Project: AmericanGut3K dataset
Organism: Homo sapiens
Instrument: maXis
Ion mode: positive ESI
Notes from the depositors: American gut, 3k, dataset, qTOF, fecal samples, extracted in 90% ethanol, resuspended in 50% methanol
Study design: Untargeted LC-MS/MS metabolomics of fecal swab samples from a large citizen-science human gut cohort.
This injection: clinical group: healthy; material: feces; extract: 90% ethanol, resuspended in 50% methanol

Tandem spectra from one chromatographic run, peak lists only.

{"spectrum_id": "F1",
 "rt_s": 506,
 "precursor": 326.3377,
 "peaks": [[107.084, 35], [117.068, 35], [149.131, 54], [157.044, 43], [187.082, 35], [272.234, 39], [284.293, 330], [285.300, 146], [324.327, 57], [326.341, 999]]}

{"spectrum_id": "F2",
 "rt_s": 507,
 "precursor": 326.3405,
 "peaks": [[89.058, 86], [111.115, 55], [116.104, 48], [160.120, 57], [186.107, 59], [284.299, 256], [285.301, 132], [311.109, 57], [324.309, 40], [326.338, 999]]}

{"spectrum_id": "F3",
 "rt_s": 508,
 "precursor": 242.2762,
 "peaks": [[85.103, 999], [113.129, 561], [200.092, 631], [225.188, 438], [240.199, 385]]}

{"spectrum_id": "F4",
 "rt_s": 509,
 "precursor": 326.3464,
 "peaks": [[84.083, 37], [182.112, 42], [266.286, 86], [273.255, 31], [282.028, 41], [284.293, 999], [285.092, 25], [285.295, 453], [286.301, 72], [298.296, 45]]}

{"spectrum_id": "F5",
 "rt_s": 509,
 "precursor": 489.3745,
 "peaks": [[98.981, 93], [133.084, 186], [192.072, 87], [227.204, 107], [286.162, 80], [309.144, 117], [311.295, 999], [312.297, 266], [487.321, 290], [487.362, 280]]}

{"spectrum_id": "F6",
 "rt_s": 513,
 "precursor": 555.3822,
 "peaks": [[111.117, 28], [125.103, 43], [193.075, 25], [198.145, 21], [268.165, 28], [280.261, 23], [350.223, 23], [373.372, 24], [379.360, 23], [555.389, 999]]}

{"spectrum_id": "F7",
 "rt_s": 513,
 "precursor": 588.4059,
 "peaks": [[117.089, 130], [133.084, 54], [215.126, 56], [227.199, 999], [228.204, 122], [311.298, 79], [585.438, 439], [585.907, 93], [586.412, 79], [586.444, 106]]}

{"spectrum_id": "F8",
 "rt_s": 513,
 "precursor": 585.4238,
 "peaks": [[86.057, 139], [117.088, 102], [144.099, 92], [175.126, 72], [199.135, 62], [227.200, 999], [228.201, 274], [283.269, 66], [455.973, 77], [558.011, 66]]}

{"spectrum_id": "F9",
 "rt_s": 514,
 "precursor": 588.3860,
 "peaks": [[115.111, 81], [117.090, 138], [175.130, 77], [227.199, 750], [228.200, 90], [255.230, 106], [585.432, 126], [585.902, 137], [586.413, 156], [588.389, 999]]}

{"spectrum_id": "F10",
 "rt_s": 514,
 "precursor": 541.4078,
 "peaks": [[165.062, 23], [181.152, 24], [215.139, 29], [283.259, 36], [283.281, 33], [538.543, 42], [539.390, 35], [539.486, 27], [539.532, 30], [541.407, 999]]}

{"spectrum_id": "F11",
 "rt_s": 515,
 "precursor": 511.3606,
 "peaks": [[142.026, 42], [271.226, 48], [284.259, 38], [285.296, 51], [321.281, 36], [508.548, 563], [509.310, 66], [509.548, 204], [509.596, 48], [511.359, 999]]}

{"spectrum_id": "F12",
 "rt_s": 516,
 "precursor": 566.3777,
 "peaks": [[89.058, 101], [133.080, 145], [227.200, 819], [228.204, 178], [255.227, 82], [283.259, 128], [309.273, 137], [563.900, 164], [564.395, 84], [566.373, 999]]}

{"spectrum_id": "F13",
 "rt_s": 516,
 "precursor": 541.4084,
 "peaks": [[89.060, 110], [161.116, 86], [186.126, 75], [227.199, 422], [228.208, 131], [282.277, 75], [283.277, 84], [352.318, 91], [538.526, 114], [541.406, 999]]}

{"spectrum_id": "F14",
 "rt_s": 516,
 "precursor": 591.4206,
 "peaks": [[115.110, 131], [117.090, 283], [133.083, 111], [173.152, 112], [175.131, 202], [310.310, 213], [588.386, 999], [588.887, 617], [589.391, 262], [591.422, 626]]}

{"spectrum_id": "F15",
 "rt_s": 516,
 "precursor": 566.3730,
 "peaks": [[227.198, 444], [228.201, 55], [255.228, 50], [283.264, 77], [309.276, 58], [310.309, 82], [563.389, 39], [563.887, 43], [564.404, 55], [566.375, 999]]}

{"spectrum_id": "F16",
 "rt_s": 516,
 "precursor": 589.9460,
 "peaks": [[101.094, 191], [115.074, 151], [115.111, 435], [117.090, 858], [173.152, 317], [175.131, 236], [233.172, 305], [310.305, 234], [587.410, 735], [588.390, 999]]}

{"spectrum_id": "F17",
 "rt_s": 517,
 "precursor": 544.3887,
 "peaks": [[85.096, 46], [89.059, 105], [215.140, 45], [227.198, 999], [228.203, 61], [229.201, 71], [408.318, 53], [443.242, 47], [541.411, 153], [544.396, 82]]}

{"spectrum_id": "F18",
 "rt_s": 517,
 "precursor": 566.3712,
 "peaks": [[227.199, 299], [228.200, 51], [265.250, 63], [282.272, 44], [283.265, 76], [309.277, 28], [310.309, 42], [563.902, 46], [564.383, 43], [566.372, 999]]}

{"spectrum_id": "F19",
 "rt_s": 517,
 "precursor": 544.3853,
 "peaks": [[95.087, 61], [177.108, 92], [215.151, 113], [227.200, 999], [228.202, 113], [255.232, 123], [273.183, 80], [447.307, 62], [503.673, 62], [542.413, 82]]}

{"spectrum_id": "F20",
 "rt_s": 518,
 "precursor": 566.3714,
 "peaks": [[109.096, 51], [175.132, 65], [186.128, 40], [227.198, 125], [265.251, 162], [283.256, 121], [310.305, 73], [321.180, 41], [563.894, 64], [566.370, 999]]}

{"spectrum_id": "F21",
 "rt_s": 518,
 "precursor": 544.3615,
 "peaks": [[117.090, 45], [133.086, 89], [199.169, 50], [225.186, 42], [227.198, 303], [228.170, 46], [228.207, 54], [244.165, 51], [259.244, 45], [544.365, 999]]}

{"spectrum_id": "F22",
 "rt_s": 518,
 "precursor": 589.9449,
 "peaks": [[115.111, 577], [117.090, 999], [173.152, 425], [175.131, 550], [291.213, 220], [310.312, 210], [339.326, 399], [587.055, 197], [587.411, 970], [588.411, 399]]}

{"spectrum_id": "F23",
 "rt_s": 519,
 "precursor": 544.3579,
 "peaks": [[183.173, 54], [227.200, 61], [233.178, 41], [247.825, 38], [254.923, 40], [255.232, 37], [311.286, 51], [389.259, 40], [541.383, 47], [544.361, 999]]}

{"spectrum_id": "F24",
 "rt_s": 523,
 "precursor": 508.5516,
 "peaks": [[124.948, 38], [227.201, 38], [246.828, 31], [256.267, 27], [284.280, 35], [339.304, 41], [389.663, 30], [435.263, 26], [506.334, 44], [508.545, 999]]}

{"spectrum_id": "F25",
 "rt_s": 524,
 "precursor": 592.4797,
 "peaks": [[117.090, 285], [153.115, 206], [171.135, 966], [199.169, 497], [227.199, 527], [255.231, 999], [256.236, 310], [310.308, 269], [311.297, 351], [592.483, 535]]}

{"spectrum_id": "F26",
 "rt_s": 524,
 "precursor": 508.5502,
 "peaks": [[103.034, 25], [133.089, 61], [175.150, 28], [227.200, 32], [239.982, 24], [241.127, 33], [256.260, 147], [285.302, 30], [289.062, 33], [508.543, 999]]}

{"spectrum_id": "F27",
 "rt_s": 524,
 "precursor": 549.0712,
 "peaks": [[117.091, 928], [146.109, 487], [175.130, 428], [199.168, 571], [204.157, 383], [227.200, 999], [233.171, 396], [282.278, 396], [311.297, 616], [546.498, 324]]}

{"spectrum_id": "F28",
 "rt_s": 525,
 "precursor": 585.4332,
 "peaks": [[83.046, 100], [117.051, 162], [117.089, 111], [171.132, 106], [265.103, 100], [345.361, 154], [413.976, 97], [558.012, 108], [583.474, 125], [585.433, 999]]}

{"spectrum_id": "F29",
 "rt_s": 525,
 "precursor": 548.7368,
 "peaks": [[117.089, 406], [146.113, 488], [175.133, 601], [199.166, 999], [227.196, 738], [228.201, 316], [233.174, 496], [291.211, 156], [311.290, 226], [407.305, 148]]}

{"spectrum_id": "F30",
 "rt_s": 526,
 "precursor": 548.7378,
 "peaks": [[117.088, 820], [146.112, 384], [171.137, 437], [175.132, 999], [199.168, 657], [227.197, 277], [228.206, 384], [233.172, 315], [255.229, 475], [291.216, 281]]}
